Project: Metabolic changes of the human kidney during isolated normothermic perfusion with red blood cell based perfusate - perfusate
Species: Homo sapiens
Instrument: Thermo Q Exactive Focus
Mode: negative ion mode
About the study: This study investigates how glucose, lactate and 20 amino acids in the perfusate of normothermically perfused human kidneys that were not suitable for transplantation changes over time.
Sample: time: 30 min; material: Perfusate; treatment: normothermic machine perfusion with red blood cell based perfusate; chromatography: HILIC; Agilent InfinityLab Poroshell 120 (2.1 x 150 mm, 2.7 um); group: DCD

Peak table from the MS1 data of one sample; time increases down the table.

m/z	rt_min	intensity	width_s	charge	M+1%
115.040	11.01	1.7e5	42	-	-
194.927	11.01	1.1e5	3	-	-
159.095	11.01	5.3e4	7	-	-
196.885	11.02	6.3e4	5	-	-
505.101	11.02	4.4e4	6	1	37
179.073	11.02	3.5e4	7	-	-
173.082	11.03	2.1e5	14	-	-
155.078	11.03	1.5e5	7	-	-
174.937	11.03	1.3e5	12	-	-
139.080	11.03	9.1e4	12	-	-
272.826	11.03	8.7e4	12	-	-
274.824	11.03	8.3e4	7	-	-
695.012	11.03	6.5e4	8	-	-
155.081	11.03	3.4e4	5	-	-
156.088	11.03	1.5e5	9	-	-
368.985	11.03	1.5e5	10	-	-
634.088	11.03	1.2e5	9	-	-
344.005	11.03	9.4e4	10	-	-
444.177	11.03	7.6e4	6	-	-
445.969	11.03	4.2e4	9	-	-
188.056	11.04	1.6e5	13	-	-
391.045	11.04	9.7e4	6	-	-
202.036	11.04	8.3e4	11	-	-
112.098	11.04	6.3e4	10	-	-
217.854	11.04	5.8e4	21	-	-
125.900	11.04	3.4e4	4	-	-
173.499	11.04	2.3e5	10	-	-
353.997	11.04	1.6e5	15	-	-
391.057	11.04	6.6e4	14	-	-
214.859	11.04	3.2e4	23	-	-
405.027	11.04	3.1e4	7	-	-
444.971	11.05	9.4e4	6	-	-
122.033	11.06	3.7e4	5	-	-
678.038	11.06	8.0e4	5	-	-
187.061	11.06	6.0e4	18	-	-
677.039	11.07	1.1e5	5	-	-
487.129	11.07	6.4e4	9	-	-
119.000	11.07	5.7e4	10	-	-
661.063	11.07	3.7e4	4	-	-
174.041	11.07	1.8e5	13	-	-
143.071	11.08	6.9e4	138	-	-
140.986	11.08	4.4e4	14	-	-
339.015	11.08	3.5e4	6	-	-
156.523	11.09	2.8e5	7	-	-
101.024	11.09	1.6e5	39	-	-
338.017	11.09	9.1e4	3	2	23
290.952	11.09	5.9e4	6	-	-
335.035	11.09	5.6e4	8	-	-
122.032	11.09	4.7e4	3	-	-
649.194	11.10	6.4e4	11	-	-
393.662	11.10	6.2e4	8	2	48
583.174	11.10	5.9e4	13	-	-
679.036	11.10	5.7e4	5	-	-
201.025	11.10	1.7e5	10	-	-
643.090	11.10	9.0e4	8	1	44
671.163	11.10	6.4e4	6	1	42
600.138	11.10	5.8e4	8	1	41
328.872	11.10	4.7e4	5	-	-
157.523	11.10	4.7e4	4	-	-
446.966	11.10	3.7e4	7	-	-
178.963	11.10	3.3e4	10	-	-
147.030	11.11	1.7e5	13	-	-
159.066	11.11	9.7e4	16	-	-
411.020	11.11	7.6e4	7	-	-
299.565	11.11	4.4e4	7	-	-
75.009	11.11	3.2e4	26	-	-
88.040	11.11	9.3e4	2	-	-
136.991	11.11	4.8e4	69	-	-
157.021	11.12	2.7e5	7	-	-
98.956	11.12	1.5e5	10	-	-
467.993	11.12	5.6e4	16	-	-
119.001	11.12	4.2e4	2	-	-
115.004	11.13	9.2e4	12	-	-
122.033	11.13	4.4e4	3	-	-
161.045	11.14	2.2e5	18	-	-
476.084	11.14	7.0e4	8	-	-
486.061	11.14	3.4e4	7	-	-
343.568	11.14	3.3e4	15	-	-
687.140	11.14	2.9e5	14	-	-
384.046	11.14	2.1e5	10	-	-
358.143	11.14	6.3e4	8	-	-
157.025	11.14	6.3e4	7	-	-
321.041	11.15	1.3e5	6	2	35
315.057	11.15	8.7e4	4	-	-
646.257	11.15	6.4e4	10	-	-
160.935	11.15	4.5e4	14	-	-
88.040	11.16	9.3e4	2	-	-
290.947	11.16	6.2e4	4	-	-
328.867	11.16	5.8e4	4	-	-
428.001	11.16	4.8e4	10	-	-
96.986	11.16	3.3e4	3	-	-
688.144	11.17	6.5e4	13	1	39
465.995	11.17	6.3e4	12	-	-
203.104	11.17	4.4e4	12	-	-
122.032	11.17	4.1e4	2	-	-
114.934	11.17	3.8e4	15	-	-
423.039	11.18	8.4e4	15	-	-
508.086	11.18	3.4e4	9	2	49
119.070	11.18	5.3e4	12	-	-
169.976	11.19	6.1e4	9	-	-
119.001	11.19	4.2e4	1	-	-
352.016	11.19	7.3e4	11	-	-
135.030	11.19	7.0e4	9	-	-
165.010	11.20	1.3e5	12	-	-
337.019	11.20	8.4e4	9	-	-
123.022	11.21	2.1e5	28	-	-
343.066	11.21	1.3e5	12	-	-
159.114	11.21	6.4e4	13	-	-
244.001	11.21	5.4e4	10	-	-
140.986	11.21	4.4e4	6	-	-
681.047	11.21	3.8e4	4	-	-
187.072	11.21	3.8e4	20	-	-
369.060	11.21	3.8e4	9	-	-
125.900	11.21	3.8e4	10	-	-
265.148	11.21	3.6e4	17	-	-
311.169	11.21	3.3e4	13	-	-
163.025	11.21	2.2e5	30	-	-
494.049	11.21	1.6e5	4	-	-
247.093	11.21	1.5e5	15	-	-
721.066	11.21	1.3e5	8	-	-
105.019	11.21	1.3e5	31	-	-
425.017	11.21	1.2e5	7	-	-
88.040	11.21	9.1e4	5	-	-
393.044	11.21	5.1e4	7	-	-
473.075	11.21	4.9e4	5	-	-
168.006	11.21	4.8e4	9	-	-
77.298	11.21	4.3e4	8	-	-
422.045	11.21	3.4e4	15	-	-
411.033	11.21	3.4e4	11	-	-
130.948	11.22	1.6e5	17	-	-
273.073	11.22	1.0e5	14	-	-
504.994	11.22	7.6e4	9	-	-
283.026	11.22	3.2e4	7	-	-
164.510	11.22	1.2e5	11	-	-
165.509	11.22	3.8e4	6	-	-
637.591	11.22	3.3e4	7	-	-
472.573	11.23	1.1e5	8	-	-
494.551	11.23	7.6e4	4	-	-
122.025	11.23	4.8e4	33	-	-
308.552	11.23	4.3e4	8	-	-
212.005	11.23	4.3e4	11	-	-
331.528	11.23	3.6e4	6	-	-
165.515	11.23	3.6e4	11	-	-
131.035	11.23	1.8e5	12	-	-
348.104	11.23	1.3e5	77	-	-
311.019	11.23	8.3e4	6	-	-
340.021	11.23	6.3e4	6	-	-
366.985	11.23	4.6e4	9	-	-
377.025	11.23	3.8e4	9	2	39
946.145	11.23	3.4e4	8	-	-
722.068	11.23	3.3e4	6	-	-
291.212	11.24	5.7e4	5	-	-
329.185	11.24	5.3e4	5	-	-
92.975	11.24	4.2e4	19	-	-
487.062	11.24	3.6e4	21	-	-
638.096	11.24	3.5e4	9	-	-
160.061	11.25	4.6e4	21	-	-
96.986	11.25	3.7e4	2	-	-
217.003	11.25	2.0e5	17	-	-
119.070	11.25	5.1e4	4	-	-
166.015	11.26	4.2e4	24	-	-
421.042	11.27	2.3e5	16	-	-
96.986	11.27	3.1e4	2	-	-
386.040	11.27	4.3e4	8	-	-
580.163	11.27	4.2e4	8	-	-
122.033	11.27	3.8e4	7	-	-
364.055	11.27	3.6e4	33	-	-
581.115	11.27	3.5e4	7	-	-
186.986	11.27	3.2e4	10	-	-
119.000	11.28	5.3e4	8	-	-
833.195	11.29	5.7e4	9	-	-
175.036	11.29	5.1e4	10	-	-
126.056	11.30	5.5e4	12	-	-
463.097	11.30	3.2e4	14	-	-
142.979	11.31	4.5e4	15	-	-
96.986	11.31	3.3e4	3	-	-
119.001	11.32	4.5e4	3	-	-
271.065	11.33	4.8e4	12	-	-
125.900	11.33	4.1e4	6	-	-
288.201	11.34	3.2e4	6	-	-
463.979	11.35	1.7e5	11	-	-
140.917	11.35	9.1e4	15	-	-
792.241	11.35	3.8e4	6	-	-
171.006	11.36	2.4e5	14	-	-
418.031	11.36	1.3e5	10	1	17
122.907	11.36	6.7e4	15	-	-
646.185	11.36	4.0e4	9	-	-
154.062	11.37	1.7e5	27	-	-
861.268	11.37	1.5e5	9	-	-
555.154	11.37	5.7e4	28	1	39
226.072	11.37	3.4e4	12	-	-
461.981	11.37	1.8e5	12	-	-
790.244	11.37	1.3e5	10	1	35
168.050	11.37	9.6e4	77	-	-
229.012	11.37	9.5e4	14	-	-
549.167	11.37	7.9e4	10	-	-
1007.322	11.37	5.7e4	6	1	48
525.144	11.37	3.6e4	12	-	-
96.986	11.37	3.5e4	5	-	-
96.976	11.38	1.1e5	17	-	-
